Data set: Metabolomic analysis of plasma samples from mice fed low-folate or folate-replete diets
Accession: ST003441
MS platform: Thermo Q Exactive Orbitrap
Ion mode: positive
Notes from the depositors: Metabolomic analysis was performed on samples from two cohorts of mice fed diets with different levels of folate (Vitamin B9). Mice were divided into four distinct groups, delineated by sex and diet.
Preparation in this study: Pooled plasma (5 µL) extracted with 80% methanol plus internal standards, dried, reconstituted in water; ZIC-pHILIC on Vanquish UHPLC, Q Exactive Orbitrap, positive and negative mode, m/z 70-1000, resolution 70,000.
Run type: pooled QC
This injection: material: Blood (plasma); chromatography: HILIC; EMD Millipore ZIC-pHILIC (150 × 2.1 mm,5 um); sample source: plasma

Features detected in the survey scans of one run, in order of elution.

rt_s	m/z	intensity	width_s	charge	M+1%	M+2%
120	186.149	1.5e5	14	-	-	-
120	876.798	1.4e5	27	-	-	-
120	558.296	1.4e5	15	-	-	-
120	239.097	1.3e5	8	-	-	-
120	222.086	1.2e5	9	-	-	-
120	283.165	9.9e4	8	-	-	-
120	622.316	8.9e4	8	-	-	-
120	226.144	8.6e4	6	-	-	-
120	97.065	6.6e4	11	-	-	-
121	235.090	2.3e5	14	-	-	-
121	216.196	2.1e5	12	-	-	-
121	240.196	1.8e5	7	-	-	-
121	119.086	1.7e5	42	-	-	-
121	512.335	1.7e5	20	-	-	-
121	80.049	1.1e5	26	-	-	-
121	166.144	1.1e5	5	-	-	-
123	343.295	1.9e5	14	-	-	-
123	371.227	1.8e5	11	-	-	-
123	347.222	1.7e5	19	-	-	-
123	370.295	1.5e5	15	-	-	-
123	179.127	1.2e5	9	-	-	-
123	242.103	1.1e5	6	-	-	-
123	163.031	1.1e5	10	-	-	-
123	372.311	8.8e4	11	-	-	-
123	275.164	8.2e4	14	-	-	-
123	237.170	7.4e4	7	-	-	-
124	163.148	2.2e5	7	-	-	-
124	73.076	1.8e5	27	-	-	-
124	166.042	1.7e5	17	-	-	-
124	368.279	1.1e5	9	-	-	-
124	336.193	9.5e4	24	-	-	-
125	222.068	2.7e5	12	-	-	-
125	208.170	2.6e5	7	-	-	-
125	209.154	1.6e5	12	-	-	-
125	137.082	9.5e4	12	-	-	-
125	124.112	9.5e4	14	-	-	-
126	266.172	2.7e5	7	-	-	-
126	181.159	1.8e5	8	-	-	-
126	193.143	1.7e5	8	-	-	-
126	189.047	1.6e5	14	-	-	-
